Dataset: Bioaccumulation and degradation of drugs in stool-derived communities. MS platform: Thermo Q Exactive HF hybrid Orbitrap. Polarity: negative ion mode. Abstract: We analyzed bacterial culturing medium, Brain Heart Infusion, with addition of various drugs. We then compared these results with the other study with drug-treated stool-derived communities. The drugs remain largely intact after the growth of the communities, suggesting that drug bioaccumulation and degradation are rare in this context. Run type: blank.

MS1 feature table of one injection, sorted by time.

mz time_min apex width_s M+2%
335.0143 1.98 2.8e4 14 -
291.0284 1.98 2.7e4 3 -
437.0244 1.98 2.6e4 9 -
68.9959 1.98 2.2e4 3 -
265.1480 1.98 2.2e4 3 -
271.0015 1.98 2.5e4 4 -
401.0416 1.98 2.5e4 4 -
459.0476 1.98 2.1e4 1 -
311.0155 1.98 2.9e4 18 -
305.0053 1.98 2.7e4 2 -
164.0159 1.98 2.6e4 9 -
92.0245 1.98 2.5e4 7 -
134.0135 1.98 2.5e4 3 -
118.9261 1.98 2.5e4 9 -
123.0192 1.98 2.5e4 11 -
233.0040 1.98 2.3e4 3 -
192.9283 1.99 1.1e5 40 -
429.0367 1.99 2.7e4 2 -
126.0189 1.99 2.6e4 10 -
78.9581 1.99 2.6e4 6 -
321.8718 1.99 2.6e4 4 -
188.9123 1.99 2.5e4 1 -
403.0215 1.99 2.5e4 5 -
295.0414 1.99 2.1e4 1 -
289.9367 1.99 2.3e4 7 -
403.8316 1.99 2.2e4 4 -
89.9249 1.99 2.2e4 1 -
187.0021 1.99 2.1e4 2 -
190.8801 2.00 4.7e4 17 -
321.9036 2.00 2.6e4 1 -
252.9804 2.00 2.4e4 1 -
319.2312 2.00 2.4e4 3 -
69.0057 2.00 2.3e4 2 -
255.8221 2.00 5.7e4 3 -
217.0128 2.00 3.5e4 13 -
157.0500 2.00 3.2e4 13 -
347.0164 2.00 3.0e4 19 -
248.9217 2.00 2.6e4 1 -
431.0163 2.00 2.5e4 9 -
375.0277 2.00 2.4e4 1 -
216.8767 2.01 7.0e4 16 -
385.1725 2.01 4.5e4 5 -
267.8744 2.01 3.5e4 20 -
401.0256 2.01 3.3e4 6 -
390.8375 2.01 3.3e4 12 -
160.8801 2.01 3.2e4 2 -
424.7974 2.01 2.3e4 2 -
279.8567 2.01 2.2e4 5 -
399.1878 2.01 2.1e4 3 -
294.8306 2.01 2.1e4 3 -
317.0232 2.01 3.2e4 21 -
240.8707 2.01 3.1e4 12 -
404.8464 2.01 3.0e4 9 -
307.8561 2.01 2.8e4 2 -
163.0143 2.01 2.8e4 3 -
447.0279 2.01 2.6e4 5 -
333.0013 2.01 2.5e4 8 -
238.9152 2.01 3.7e4 18 -
327.8591 2.01 3.3e4 4 -
222.9996 2.01 2.5e4 7 -
112.0396 2.01 2.1e4 2 -
264.9473 2.02 7.3e4 18 -
193.0994 2.02 3.4e4 3 -
253.0749 2.02 2.8e4 4 -
108.0446 2.02 2.6e4 4 -
122.0321 2.02 2.2e4 5 -
121.9432 2.02 2.1e4 2 -
190.9778 2.02 4.4e4 6 -
210.9996 2.02 3.1e4 2 -
233.9358 2.02 2.6e4 4 -
367.0207 2.02 2.3e4 4 -
145.0136 2.02 2.2e4 2 -
285.0311 2.03 6.7e4 9 -
514.2845 2.03 4.7e4 2 -
399.0100 2.03 2.9e4 5 -
119.0534 2.03 2.7e4 5 -
238.9947 2.03 2.5e4 5 -
297.1532 2.03 2.1e4 2 -
273.8912 2.03 6.7e4 16 -
212.9105 2.03 2.9e4 16 -
103.9757 2.03 2.8e4 11 -
118.9918 2.03 2.4e4 4 -
199.0020 2.03 2.3e4 4 -
429.0369 2.03 2.1e4 2 -
188.9413 2.04 3.1e4 3 -
127.0141 2.04 3.0e4 10 -
364.8722 2.04 4.4e4 24 -
190.8779 2.04 4.2e4 4 -
303.0075 2.04 2.6e4 9 -
256.9208 2.04 2.3e4 6 -
119.0243 2.04 2.2e4 5 -
124.9542 2.05 2.9e4 17 -
235.9085 2.05 4.4e4 15 -
153.0299 2.05 2.7e4 9 -
146.0243 2.05 2.4e4 4 -
164.8395 2.05 2.1e4 3 -
146.9652 2.06 2.5e5 24 -
125.0048 2.06 4.2e4 35 -
65.0136 2.06 2.5e4 5 -
200.0925 2.06 2.4e4 8 -
394.8908 2.06 2.3e4 2 -
113.0061 2.06 2.0e5 3 -
239.0665 2.06 4.4e4 1 -
249.0953 2.06 3.1e4 2 -
136.0396 2.06 3.1e4 15 -
145.0863 2.06 2.8e4 5 -
166.0503 2.06 2.6e4 3 -
157.0864 2.06 2.4e4 6 -
357.1413 2.07 6.5e4 6 -
286.9962 2.07 2.8e4 11 -
124.9832 2.07 2.5e4 7 -
168.8864 2.07 2.3e4 5 -
371.1568 2.07 5.4e4 7 -
351.0452 2.07 2.8e4 2 -
115.0028 2.07 2.6e4 8 -
331.9327 2.07 2.5e4 9 -
335.0338 2.08 3.1e4 10 -
165.0220 2.08 1.4e5 21 -
196.8940 2.08 8.4e4 23 -
190.9754 2.08 5.2e4 8 -
119.0162 2.08 4.3e4 20 -
251.0206 2.08 4.3e4 14 -
308.8638 2.08 3.8e4 9 -
137.9905 2.08 2.2e4 6 -
113.0066 2.08 2.0e5 2 -
100.9526 2.08 3.0e4 7 -
234.1579 2.08 2.9e4 5 -
427.0408 2.08 2.3e4 1 -
317.0428 2.08 2.2e4 2 -
190.9319 2.09 4.5e4 9 -
234.0342 2.09 3.6e4 9 -
215.0094 2.09 3.6e4 16 -
413.0250 2.09 3.4e4 3 -
101.9800 2.09 2.9e4 3 -
68.9846 2.09 2.2e4 2 -
263.0143 2.09 2.1e4 5 -
189.0400 2.09 6.4e4 6 -
342.8772 2.09 4.5e4 10 -
153.8993 2.09 4.0e4 27 -
164.9564 2.09 3.2e4 17 -
253.0306 2.09 3.0e4 7 -
334.9971 2.09 2.5e4 3 -
326.9034 2.10 9.5e4 30 -
315.0102 2.10 2.9e4 10 -
502.7609 2.10 2.7e4 5 -
403.8315 2.10 2.4e4 4 -
207.1387 2.10 2.4e4 4 -
401.0418 2.10 2.3e4 2 -
381.1335 2.10 2.3e4 3 -
361.0123 2.10 2.6e4 7 -
419.0329 2.10 2.4e4 4 -
229.8741 2.10 2.3e4 1 -
197.8894 2.11 1.4e5 23 -
208.9731 2.11 4.4e4 13 -
250.8841 2.11 4.4e4 20 -
146.9703 2.11 3.6e4 14 -
269.0419 2.11 3.0e4 5 -
321.9037 2.11 2.3e4 6 -
339.8384 2.11 8.5e4 21 -
199.8865 2.11 5.1e4 23 -
159.0293 2.11 4.8e4 4 -
454.8287 2.11 2.5e4 4 -
289.9367 2.11 2.3e4 2 -
472.8339 2.11 2.1e4 2 -
112.9633 2.12 2.1e5 4 -
124.0396 2.12 1.0e5 43 -
162.8782 2.12 5.0e4 6 -
112.9909 2.12 3.6e4 9 -
264.8818 2.12 3.2e4 11 -
101.9800 2.12 3.0e4 3 -
414.7682 2.12 2.7e4 6 -
337.0122 2.12 2.7e4 2 -
265.0113 2.12 2.6e4 4 -
187.0019 2.12 2.3e4 4 -
367.0210 2.12 2.3e4 4 -
254.9898 2.12 2.4e4 5 -
189.0175 2.13 3.0e4 6 -
413.0255 2.13 2.6e4 3 -
351.0451 2.13 2.5e4 2 -
189.8526 2.13 2.2e4 8 -
178.8834 2.13 2.1e4 5 -
272.8829 2.13 5.6e4 40 -
232.8787 2.13 5.5e4 8 -
88.9871 2.13 3.4e4 16 -
135.0056 2.13 2.8e4 7 -
168.8865 2.13 2.6e4 3 -
197.9628 2.14 1.9e5 17 -
248.9604 2.14 6.5e4 15 -
191.9278 2.14 5.0e4 5 -
155.8735 2.14 3.0e4 10 -
184.0069 2.14 2.6e4 6 -
254.8530 2.14 2.5e4 2 -
145.0074 2.14 2.2e4 3 -
341.8359 2.14 6.9e4 17 -
274.8903 2.14 3.6e4 18 -
157.0694 2.14 3.0e4 3 -
100.9526 2.14 2.7e4 5 -
235.9535 2.14 2.6e4 3 -
86.0239 2.14 2.2e4 3 -
316.8744 2.15 4.5e4 9 -
